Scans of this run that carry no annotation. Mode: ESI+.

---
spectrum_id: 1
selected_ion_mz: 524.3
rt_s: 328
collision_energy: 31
peaks:
  216.6: 6
  217.7: 6
  289.0: 17
  289.9: 22
  361.0: 6
  361.9: 9
  433.9: 9
  505.3: 16
  506.0: 100
  507.0: 12

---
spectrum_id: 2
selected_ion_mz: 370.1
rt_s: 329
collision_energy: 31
peaks:
  147.0: 13
  159.1: 17
  213.1: 11
  233.2: 10
  245.2: 10
  261.3: 12
  281.3: 16
  282.4: 17
  296.0: 22
  298.3: 11
  308.3: 25
  310.5: 21
  311.2: 76
  312.9: 42
  314.9: 10
  324.8: 22
  327.1: 25
  327.8: 11
  335.1: 18
  337.1: 100
  338.0: 36
  338.8: 35
  341.5: 21
  343.2: 11
  351.3: 89
  352.6: 40
  353.3: 63
  356.5: 10

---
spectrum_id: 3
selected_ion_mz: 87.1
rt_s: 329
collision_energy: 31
peaks:
  55.1: 100
  57.2: 9
  69.2: 75

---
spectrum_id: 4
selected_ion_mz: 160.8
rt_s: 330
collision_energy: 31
peaks:
  114.1: 6
  117.1: 6
  118.2: 8
  128.1: 12
  129.0: 100
  133.1: 8
  142.1: 10
  143.2: 19
  144.1: 4

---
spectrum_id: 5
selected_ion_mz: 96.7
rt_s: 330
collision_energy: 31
peaks:
  55.2: 100
  68.0: 19
  69.1: 21
  78.9: 57

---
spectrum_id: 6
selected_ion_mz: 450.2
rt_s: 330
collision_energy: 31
peaks:
  145.0: 20
  216.5: 12
  217.1: 4
  288.9: 40
  360.5: 7
  361.3: 11
  417.3: 10
  431.5: 6
  433.0: 100
  438.2: 5

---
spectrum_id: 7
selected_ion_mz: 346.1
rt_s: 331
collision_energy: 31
peaks:
  285.0: 5
  311.2: 21
  313.0: 10
  329.1: 100

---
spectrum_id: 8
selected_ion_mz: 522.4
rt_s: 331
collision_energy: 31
peaks:
  184.1: 19
  216.8: 12
  288.3: 7
  289.0: 48
  360.8: 13
  432.9: 12
  504.4: 23
  505.1: 100

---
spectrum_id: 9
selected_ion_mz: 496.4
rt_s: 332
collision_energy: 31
peaks:
  184.2: 38
  477.8: 9
  478.4: 100
  479.3: 6

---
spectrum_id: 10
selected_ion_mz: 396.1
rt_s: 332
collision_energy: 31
peaks:
  269.3: 14
  287.3: 48
  361.3: 11
  379.2: 100

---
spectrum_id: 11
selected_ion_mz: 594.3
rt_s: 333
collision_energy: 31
peaks:
  216.8: 13
  288.4: 12
  289.0: 58
  360.9: 22
  433.0: 23
  504.5: 6
  505.1: 10
  576.4: 13
  577.1: 100

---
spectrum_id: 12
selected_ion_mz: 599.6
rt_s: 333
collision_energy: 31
peaks:
  244.0: 5
  289.1: 10
  289.8: 11
  291.0: 16
  292.0: 9
  338.6: 20
  364.0: 6
  375.9: 23
  384.7: 7
  389.3: 8
  392.2: 6
  433.2: 9
  435.3: 8
  436.7: 10
  449.5: 12
  468.7: 5
  508.3: 10
  527.6: 18
  535.2: 7
  545.6: 7
  553.1: 6
  556.2: 6
  562.9: 5
  581.1: 100
  582.0: 24
  583.1: 7
  584.2: 6
  599.5: 32

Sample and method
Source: Rattus norvegicus
Mass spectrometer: Thermo Q Exactive Orbitrap
Method: positive mode, reversed phase C18-PFP
Material: brain tissue
Sample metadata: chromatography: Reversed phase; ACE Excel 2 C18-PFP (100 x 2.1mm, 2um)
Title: Cocaine administration and withdrawal
Repository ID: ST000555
